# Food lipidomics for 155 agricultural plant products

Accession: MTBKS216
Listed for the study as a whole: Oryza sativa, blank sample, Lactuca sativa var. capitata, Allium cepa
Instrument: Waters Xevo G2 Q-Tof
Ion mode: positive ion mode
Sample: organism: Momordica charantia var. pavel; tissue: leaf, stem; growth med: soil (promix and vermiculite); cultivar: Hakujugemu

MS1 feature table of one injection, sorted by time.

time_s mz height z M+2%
642 147.931 1.2e3 - -
642 536.442 6.5e2 - -
643 688.482 1.1e3 - -
643 778.536 3.4e2 - -
643 155.118 7.1e2 - -
643 714.503 5.2e2 - -
643 188.954 8.2e2 - -
643 129.105 5.5e2 - -
643 895.531 4.4e2 - -
644 151.123 6.9e2 - -
644 284.218 3.4e2 - -
644 149.027 6.2e2 - -
644 937.905 4.3e2 - -
644 156.133 3.5e2 - -
644 713.479 3.4e2 - -
644 338.339 3.3e2 - -
645 756.544 5.5e2 - -
645 690.505 6.9e2 - -
645 139.044 4.0e2 - -
645 171.132 3.3e2 - -
645 158.155 3.4e2 - -
645 114.092 1.1e3 - -
645 129.103 5.2e2 - -
645 712.489 4.5e2 - -
646 419.318 5.3e2 - -
646 716.525 3.5e2 - -
646 199.170 4.1e2 - -
646 536.430 5.3e2 - -
646 199.165 4.0e2 - -
646 121.121 3.7e2 - -
647 155.118 8.9e2 - -
647 936.884 6.4e2 - -
647 392.289 6.0e2 - -
647 1245.069 5.5e2 - -
647 715.431 4.1e2 - -
647 537.430 3.6e2 - -
647 758.555 3.4e2 - -
647 690.513 8.5e2 - -
647 710.479 5.7e2 1 -
647 190.954 4.7e2 - -
